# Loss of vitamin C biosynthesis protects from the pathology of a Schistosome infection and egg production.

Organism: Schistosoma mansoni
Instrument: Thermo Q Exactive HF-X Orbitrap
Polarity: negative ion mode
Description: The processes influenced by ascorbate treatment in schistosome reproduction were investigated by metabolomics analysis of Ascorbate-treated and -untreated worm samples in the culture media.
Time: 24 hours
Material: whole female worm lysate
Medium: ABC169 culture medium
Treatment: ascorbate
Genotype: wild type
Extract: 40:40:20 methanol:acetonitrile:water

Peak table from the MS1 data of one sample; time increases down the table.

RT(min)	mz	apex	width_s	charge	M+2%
11.52	272.472	1.7e5	10	-	-
11.52	559.940	1.6e5	13	-	-
11.52	194.910	1.2e5	15	-	-
11.54	301.483	1.0e6	13	2	-
11.54	543.953	4.7e5	14	1	-
11.54	164.979	1.9e5	6	-	-
11.54	565.947	1.4e5	10	-	-
11.54	565.935	1.2e5	10	-	-
11.54	463.986	9.7e4	15	-	-
11.54	191.069	9.7e4	22	-	-
11.54	141.019	8.4e4	14	-	-
11.56	114.056	1.9e6	3	-	-
11.56	271.473	1.1e6	14	2	-
11.56	165.015	1.8e5	28	-	-
11.58	94.981	2.4e6	22	-	-
11.58	323.146	2.8e5	17	-	-
11.58	302.482	1.3e5	14	-	-
11.58	144.975	1.2e5	62	-	-
11.58	581.921	1.0e5	10	-	-
11.58	605.971	9.4e4	15	-	-
11.60	179.014	1.9e6	18	-	-
11.60	134.895	1.0e6	9	-	-
11.60	443.021	1.0e5	14	-	-
11.61	272.883	2.2e6	20	-	-
11.61	156.991	1.5e6	9	-	-
11.61	165.023	2.0e5	36	-	-
11.61	274.880	1.8e5	22	-	-
11.63	179.056	2.1e6	46	-	-
11.63	462.067	5.4e5	12	1	-
11.63	165.058	3.0e5	5	-	-
11.63	135.895	1.9e5	22	-	-
11.65	114.056	2.5e6	30	-	-
11.65	230.530	5.4e5	10	2	-
11.65	118.927	1.7e5	30	-	-
11.65	119.060	1.2e5	22	-	-
11.65	316.890	1.1e5	35	-	-
11.65	340.924	1.0e5	95	-	-
11.65	121.039	9.9e4	35	-	-
11.65	255.225	8.6e4	28	-	-
11.67	101.061	2.0e6	13	-	-
11.67	484.048	8.5e4	12	-	-
11.69	134.895	1.3e6	19	-	-
11.69	264.945	3.4e5	30	-	-
11.69	216.854	2.2e5	27	-	-
11.71	88.040	2.5e6	9	-	-
11.71	165.058	3.4e5	14	1	-
11.71	100.986	1.5e5	96	-	-
11.71	99.926	1.3e5	22	-	-
11.71	116.931	8.5e4	7	-	-
11.73	196.910	1.6e5	27	-	-
11.75	94.981	2.2e6	8	-	-
11.75	156.991	1.4e6	15	-	-
11.75	196.903	3.2e5	24	-	-
11.75	165.015	2.1e5	15	-	-
11.75	178.972	1.1e5	12	-	-
11.79	117.929	6.5e5	32	1	-
11.79	136.892	3.7e5	32	-	-
11.79	318.512	1.1e5	10	-	-
11.79	176.895	9.6e4	23	-	-
11.81	94.981	2.2e6	12	-	-
11.81	114.934	2.8e5	23	-	-
11.83	194.857	1.1e5	7	-	-
11.83	194.958	1.1e5	20	-	-
11.85	101.024	9.4e5	25	-	-
11.85	579.027	2.9e5	10	-	-
11.85	255.308	1.1e5	90	-	-
11.87	179.014	2.4e6	20	-	-
11.87	101.061	1.9e6	7	-	-
11.87	220.945	1.3e5	34	-	-
11.88	166.023	1.8e6	5	-	-
11.90	255.159	8.4e4	14	-	-
11.92	116.972	1.3e5	29	-	-
11.94	156.001	3.0e5	166	-	-
11.94	170.833	1.3e5	29	-	-
11.94	194.910	1.0e5	18	-	-
11.94	168.836	9.7e4	15	-	-
11.96	232.925	1.4e5	31	-	-
11.98	166.023	2.5e6	6	-	-
11.98	191.020	2.5e6	9	-	-
11.98	208.935	4.6e5	22	-	-
11.98	164.980	3.7e5	18	-	-
11.98	210.932	1.7e5	22	-	-
11.98	330.921	1.1e5	8	-	-
12.02	388.945	2.8e5	16	-	-
12.02	165.015	2.6e5	20	-	-
12.02	187.098	9.6e4	22	-	-
12.04	94.993	2.2e5	17	-	-
12.04	203.057	1.3e5	7	-	-
12.06	191.020	2.0e6	7	-	-
12.06	134.895	1.7e6	5	-	-
12.06	165.024	2.5e5	13	-	-
12.06	121.004	1.1e5	14	-	-
12.08	88.040	2.5e6	6	-	-
12.08	194.908	5.1e5	6	-	-
12.08	225.411	9.7e4	12	-	-
12.10	128.035	2.2e6	7	-	-
12.10	101.061	2.0e6	7	-	-
12.10	114.056	1.8e6	6	-	-
12.10	313.186	3.7e5	17	1	-
12.10	203.057	1.6e5	15	-	-
12.12	270.889	1.8e5	31	-	-
12.12	194.911	1.7e5	17	-	-
12.13	166.023	2.4e6	9	-	-
12.13	179.056	2.1e6	26	-	-
12.13	94.981	2.1e6	8	-	-
12.13	135.895	4.4e5	20	-	-
12.13	274.888	8.6e4	28	-	-
12.15	136.892	1.3e6	13	-	-
12.15	245.024	8.5e4	17	-	-
12.17	192.911	1.2e6	28	-	-
12.17	115.921	2.7e5	13	-	-
12.17	99.926	2.7e5	18	-	-
12.17	176.895	2.5e5	20	-	-
12.17	132.900	1.9e5	13	-	-
12.17	98.967	1.0e5	35	-	-
12.17	243.075	1.0e5	20	-	-
12.19	117.929	1.6e6	18	1	-
12.19	114.934	6.9e5	23	-	-
12.19	264.945	6.2e5	26	1	-
12.19	227.101	5.8e5	28	1	-
12.19	216.854	3.1e5	17	-	-
12.19	274.880	2.2e5	30	-	-
12.19	316.890	1.5e5	16	-	-
12.19	225.409	1.3e5	10	-	-
12.19	137.892	1.3e5	16	-	-
12.19	266.090	1.2e5	8	-	-
12.19	185.091	8.5e4	14	-	-
12.21	156.991	1.6e6	35	-	-
12.21	145.101	1.7e5	10	-	-
12.21	194.900	1.6e5	6	-	-
12.21	114.980	1.0e5	55	-	-
12.23	88.040	2.6e6	11	-	-
12.23	194.956	2.6e5	20	-	-
12.23	194.855	2.5e5	30	-	-
12.23	158.939	9.2e4	23	-	-
12.25	273.883	7.1e5	30	-	-
12.25	196.905	3.6e5	24	-	-
12.25	165.016	1.7e5	20	-	-
12.25	158.989	1.6e5	149	-	-
12.25	294.831	1.1e5	17	-	-
12.29	94.981	2.3e6	11	-	-
12.29	159.103	1.2e5	8	-	-
12.29	184.984	1.1e5	62	-	-
12.31	171.103	4.3e5	378	-	-
12.31	196.903	4.1e5	31	-	-
12.31	165.059	3.2e5	26	-	-
12.33	114.056	1.8e6	9	-	-
12.33	350.861	1.9e5	33	-	-
12.35	165.022	2.6e5	21	-	-
12.35	129.092	1.2e5	15	-	-
12.36	101.061	1.6e6	16	-	-
12.38	165.023	2.3e5	7	-	-
12.38	121.005	1.0e5	38	-	-
12.38	132.923	9.3e4	35	-	-
12.42	76.970	1.6e5	33	-	-
12.44	221.025	2.5e6	74	-	-
12.44	101.024	1.0e6	25	-	-
12.44	165.015	3.3e5	13	-	-
12.44	158.970	1.6e5	15	-	-
12.46	341.192	1.0e5	16	-	-
12.46	123.009	8.9e4	18	-	-
12.48	165.059	3.6e5	14	-	-
12.48	141.019	9.2e4	16	-	-
12.52	112.937	2.1e5	9	-	-
12.54	369.198	1.6e5	15	-	-
12.54	119.032	1.1e5	13	-	-
12.54	174.101	1.1e5	21	-	-
12.56	255.108	6.6e5	24	1	-
12.56	232.979	2.1e5	65	-	-
12.56	156.078	1.3e5	21	-	-
12.58	131.083	1.3e6	20	-	-
12.58	231.063	1.5e5	18	-	-
12.58	271.082	1.1e5	24	-	-
12.59	94.981	2.0e6	5	-	-
12.59	178.060	1.1e5	21	-	-
12.61	137.004	1.2e6	68	-	-
12.61	174.108	3.8e5	18	-	-
12.63	94.981	2.3e6	9	-	-
12.63	179.056	1.8e6	7	-	-
12.63	101.061	1.7e6	9	-	-
12.63	114.056	1.7e6	18	-	-
12.63	235.954	1.0e5	25	-	-
12.67	121.054	1.1e5	100	-	-
12.67	77.040	1.0e5	22	-	-
12.73	94.981	2.1e6	6	-	-
12.73	181.054	1.1e5	141	-	-
12.75	88.040	2.0e6	13	-	-
12.77	194.901	8.5e4	7	-	-
12.79	156.991	1.6e6	17	-	-
12.79	165.015	2.6e5	16	-	-
12.79	194.909	2.4e5	8	-	-
12.81	137.004	1.2e6	12	-	-
12.81	165.023	2.9e5	16	-	-
12.81	77.040	9.6e4	16	-	-
12.84	119.059	1.6e5	78	-	-
12.86	173.104	1.9e6	12	-	-
12.86	134.047	1.0e6	8	-	-
12.88	101.061	1.8e6	8	-	-
12.90	255.157	9.7e4	51	-	-
12.92	88.040	2.1e6	7	1	-
